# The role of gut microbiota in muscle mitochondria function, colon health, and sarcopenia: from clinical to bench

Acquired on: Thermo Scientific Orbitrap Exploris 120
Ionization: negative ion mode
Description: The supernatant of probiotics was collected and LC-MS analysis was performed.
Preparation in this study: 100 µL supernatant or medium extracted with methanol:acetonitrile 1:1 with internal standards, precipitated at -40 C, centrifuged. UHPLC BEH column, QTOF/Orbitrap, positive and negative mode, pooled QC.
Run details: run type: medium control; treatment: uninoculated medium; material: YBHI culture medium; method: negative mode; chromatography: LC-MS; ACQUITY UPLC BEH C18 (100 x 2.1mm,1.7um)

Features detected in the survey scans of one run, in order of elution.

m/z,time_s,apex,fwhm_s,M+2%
666.3,126,2.5e5,3,-
747.4,126,2.4e5,5,-
790.4,126,2.3e5,3,-
673.4,126,2.2e5,3,-
351.1,126,1.7e5,5,-
474.3,126,1.5e5,8,-
158.1,127,2.4e6,3,-
453.2,127,1.6e6,5,-
261.1,127,1.5e6,4,-
312.2,127,6.5e5,7,-
231.1,127,5.9e5,3,-
380.2,127,4.7e5,8,-
594.4,127,4.6e5,3,-
835.4,127,4.4e5,3,-
758.4,127,2.9e5,4,-
762.4,127,2.5e5,3,-
711.4,127,2.5e5,3,-
437.2,127,2.1e5,3,-
601.4,127,1.6e5,3,-
224.1,127,1.5e5,4,-
116.1,128,1.1e6,36,-
561.2,128,1.0e6,3,8
249.1,128,7.7e5,3,-
381.1,128,6.5e5,3,-
246.1,128,4.1e5,4,-
338.2,128,3.7e5,6,-
568.3,128,3.6e5,4,-
204.1,128,2.8e5,4,-
829.3,128,2.7e5,3,-
612.3,128,2.3e5,3,-
645.4,128,1.7e5,4,-
575.2,128,1.6e5,3,-
571.1,128,1.6e5,3,-
414.2,128,1.6e5,3,-
306.2,128,2.2e6,3,-
336.2,128,1.6e6,5,-
535.2,128,1.1e6,3,-
387.2,128,7.3e5,4,-
588.3,128,5.6e5,3,-
693.4,128,5.5e5,3,-
